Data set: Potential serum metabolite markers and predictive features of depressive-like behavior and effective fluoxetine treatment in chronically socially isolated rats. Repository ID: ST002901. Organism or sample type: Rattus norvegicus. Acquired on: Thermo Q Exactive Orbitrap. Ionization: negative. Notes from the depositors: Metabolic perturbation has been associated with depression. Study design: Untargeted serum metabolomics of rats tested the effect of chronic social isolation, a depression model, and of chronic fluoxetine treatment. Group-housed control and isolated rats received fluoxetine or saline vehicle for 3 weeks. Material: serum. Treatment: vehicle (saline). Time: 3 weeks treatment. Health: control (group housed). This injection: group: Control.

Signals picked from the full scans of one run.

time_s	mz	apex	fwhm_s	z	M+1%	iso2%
658	254.0163	2.2e5	13	2	28	-
658	231.9319	1.5e5	19	-	-	-
658	196.0750	1.3e5	13	-	-	-
658	250.1296	8.1e4	13	-	-	-
658	274.0909	6.5e4	13	-	-	-
658	251.0772	3.7e4	19	-	-	-
658	150.9989	3.4e4	19	-	-	-
658	191.0568	3.0e4	16	-	-	-
658	378.2417	3.0e4	19	-	-	-
658	175.0256	2.8e4	23	-	-	-
658	236.0779	2.5e4	13	-	-	-
658	115.0050	2.5e4	19	-	-	-
658	159.0672	2.3e4	19	-	-	-
658	144.0313	2.3e4	16	-	-	-
658	150.0499	2.2e4	13	-	-	-
658	126.0321	2.0e4	16	-	-	-
658	564.3311	2.0e4	16	-	-	-
658	82.0303	1.7e4	23	-	-	-
658	115.0162	1.6e4	16	-	-	-
658	127.0413	1.4e4	16	-	-	-
658	77.0154	1.3e4	19	-	-	-
658	216.0364	1.3e4	19	-	-	-
658	194.0829	1.3e4	19	-	-	-
658	541.3337	1.2e4	13	-	-	-
658	153.0317	1.1e4	16	-	-	-
658	119.0264	1.0e4	16	-	-	-
658	380.2573	8.4e3	16	-	-	-
662	132.8691	1.3e5	19	-	-	-
662	247.0435	1.1e5	16	-	-	-
662	73.9707	1.1e5	75	-	-	-
662	290.0880	9.2e4	10	-	-	-
662	221.0127	7.7e4	16	-	-	-
662	155.8753	6.5e4	13	-	-	-
662	83.0254	6.2e4	23	-	-	-
662	96.0100	5.8e4	19	-	-	-
662	131.0474	5.3e4	19	-	-	-
662	293.0487	5.1e4	19	-	-	-
662	93.0101	4.0e4	19	-	-	-
662	140.9873	4.0e4	16	-	-	-
662	157.8731	3.9e4	10	-	-	-
662	136.8643	3.6e4	13	-	-	-
662	220.0079	3.1e4	13	-	-	-
662	174.9568	2.9e4	19	-	-	-
662	110.0261	2.1e4	19	-	-	-
662	162.9834	2.1e4	16	-	-	-
662	124.0416	2.0e4	19	-	-	-
662	568.3613	1.9e4	16	-	-	-
662	102.0207	1.8e4	16	-	-	-
662	277.0541	1.7e4	13	-	-	-
662	203.9373	1.6e4	13	-	-	-
665	129.0570	4.0e5	88	-	-	-
665	86.0002	1.9e5	23	-	-	-
665	203.0180	1.1e5	13	-	-	-
665	89.0465	8.6e4	36	-	-	-
665	100.9470	5.9e4	10	-	-	-
668	112.9795	4.2e5	36	-	-	-
668	100.9346	3.1e5	29	-	-	-
668	144.9246	1.8e5	16	-	-	-
668	115.9220	1.3e5	58	-	-	-
668	89.0297	8.5e4	29	-	-	-
671	112.9935	3.5e5	36	-	-	-
671	306.9189	3.2e5	52	-	-	-
671	104.9549	3.2e5	52	-	-	-
671	700.9120	1.8e5	49	-	-	-
671	112.9769	1.6e5	42	-	-	-
671	68.9953	1.4e5	29	-	-	-
671	782.8311	9.7e4	45	-	-	-
671	89.0145	4.7e4	42	-	-	-
674	861.8509	4.9e5	36	-	-	-
674	316.9673	4.4e5	42	-	-	-
674	84.9912	3.5e5	49	-	-	-
674	127.0025	3.4e5	49	-	-	-
674	867.8549	2.1e5	32	-	-	-
674	62.2412	2.0e5	42	-	-	-
674	578.8687	1.9e5	45	-	-	-
674	384.9023	1.5e5	36	-	-	-
674	171.0284	1.0e5	32	-	-	-
678	738.8881	5.3e5	39	-	-	-
678	74.0249	4.5e5	10	-	-	-
678	835.8999	4.1e5	13	-	-	-
678	625.4240	4.0e5	19	-	-	-
678	848.3757	3.9e5	10	-	-	-
678	262.9760	3.4e5	42	-	-	-
678	780.8830	3.2e5	29	-	-	-
678	712.8980	3.0e5	16	-	-	-
678	746.8895	2.3e5	32	-	-	-
678	112.9946	2.3e5	42	-	-	-
678	814.8790	2.2e5	19	-	-	-
678	79.2387	2.0e5	42	-	-	-
678	658.3899	1.8e5	42	-	-	-
678	96.2363	1.7e5	42	-	-	-
678	112.9976	1.5e5	45	-	-	-
678	113.2338	1.5e5	39	-	-	-
678	248.9778	1.5e5	42	-	-	-
678	455.9302	1.4e5	32	-	-	-
678	714.8442	1.4e5	23	-	-	-
678	874.8636	1.3e5	19	-	-	-
678	848.8723	1.1e5	23	-	-	-
678	147.2276	9.0e4	39	-	-	-
678	112.9689	8.4e4	23	-	-	-
681	428.9613	4.2e5	49	-	-	-
681	112.9546	3.7e5	39	-	-	-
681	316.9282	3.7e5	42	-	-	-
681	496.9490	3.6e5	49	-	-	-
681	180.9652	2.7e5	36	-	-	-
681	316.9632	2.6e5	45	-	-	-
681	510.8808	2.4e5	45	-	-	-
681	238.9319	2.3e5	62	-	-	-
681	112.9725	2.0e5	36	-	-	-
681	112.9995	2.0e5	20	-	-	-
681	180.9673	1.4e5	32	-	-	-
681	444.8912	9.2e4	42	-	-	-
681	248.8553	7.9e4	39	-	-	-
681	73.1011	6.6e4	20	-	-	-
681	648.8533	6.1e4	42	-	-	-
681	67.9875	6.1e4	29	-	-	-
684	833.8611	3.3e5	42	-	-	-
684	384.9093	2.9e5	45	-	-	-
684	862.8519	1.5e5	29	-	-	-
684	180.9627	1.4e5	45	-	-	-
684	591.9048	1.2e5	32	-	-	-
684	113.0029	9.1e4	45	-	-	-
684	65.5464	7.5e4	23	-	-	-
684	580.8665	6.8e4	45	-	-	-
684	181.0390	6.7e4	58	-	-	-
684	317.0968	6.0e4	32	-	-	-
684	249.0640	5.9e4	26	-	-	-
688	224.9997	5.8e5	52	-	-	-
688	663.8931	5.0e5	36	-	-	-
688	248.9500	3.8e5	29	-	-	-
688	629.8996	3.7e5	39	2	38	-
688	632.9238	3.1e5	45	-	-	-
688	180.9657	2.4e5	42	-	-	-
688	248.9433	2.2e5	32	-	-	-
688	644.9057	1.9e5	39	-	-	-
688	768.8997	1.8e5	42	-	-	-
688	646.8567	1.7e5	45	-	-	-
688	603.9166	1.7e5	26	-	-	-
688	154.9973	1.5e5	45	-	-	-
688	248.9396	1.4e5	36	-	-	-
688	319.9552	1.4e5	29	-	-	-
688	84.3215	1.4e5	29	-	-	-
688	617.8778	1.3e5	16	-	-	-
688	209.0672	1.3e5	81	-	-	-
688	95.6534	1.2e5	16	-	-	-
688	659.8941	1.1e5	42	-	-	-
688	828.3576	8.2e4	23	-	-	-
688	316.7968	7.2e4	23	-	-	-
688	164.2243	7.2e4	29	-	-	-
691	697.8869	4.9e5	36	-	-	-
691	112.9745	2.8e5	32	-	-	-
691	316.9228	1.6e5	23	-	-	-
691	194.9892	1.5e5	45	-	-	-
691	766.3763	1.4e5	36	-	-	-
691	112.9958	1.3e5	39	-	-	-
691	308.9160	1.1e5	49	-	-	-
691	610.9110	1.1e5	29	-	-	-
691	787.8464	9.3e4	32	-	-	-
691	739.8916	8.5e4	32	-	-	-
691	76.7662	7.1e4	39	-	-	-
691	108.0079	4.8e4	26	-	-	-
694	799.8687	4.2e5	36	-	-	-
694	806.8757	3.5e5	36	-	-	-
694	894.8416	2.7e5	29	-	-	-
694	113.0004	2.4e5	32	-	-	-
694	732.3825	2.3e5	23	-	-	-
694	678.9001	2.2e5	36	-	-	-
694	588.8488	1.9e5	23	-	-	-
694	588.9465	1.9e5	32	-	-	-
694	76.7670	1.9e5	29	-	-	-
694	69.2124	1.6e5	32	-	-	-
694	91.9740	1.6e5	26	-	-	-
694	555.4057	1.5e5	32	-	-	-
694	651.8714	1.5e5	45	-	-	-
694	170.9452	1.4e5	49	-	-	-
694	895.3456	1.3e5	26	-	-	-
694	800.3689	1.1e5	39	-	-	-
694	685.8647	1.1e5	32	-	-	-
694	376.9037	1.0e5	45	-	-	-
694	240.9291	1.0e5	42	-	-	-
694	523.9171	9.7e4	45	-	-	-
694	181.2212	7.1e4	23	-	-	-
694	89.0339	6.3e4	94	-	-	-
697	595.9058	1.9e5	36	-	-	-
697	834.3630	8.8e4	16	-	-	-
697	85.0299	5.0e4	65	-	-	-
700	564.9364	2.9e5	49	-	-	-
700	144.0465	6.1e4	65	-	-	-
704	113.0194	3.2e5	16	-	-	-
704	102.0571	3.1e5	10	-	-	-
704	74.0249	2.6e5	13	-	-	-
704	195.0392	2.0e5	10	-	-	-
707	239.0652	3.8e5	10	-	-	-
707	399.0006	3.4e5	10	-	-	-
707	455.1020	2.6e5	10	-	-	-
707	394.8910	9.0e4	20	-	-	-
707	114.9930	5.5e4	26	-	-	-
713	329.0099	6.3e4	26	-	-	-
713	159.0308	2.6e4	29	-	-	-
717	189.0889	4.8e5	13	-	-	-
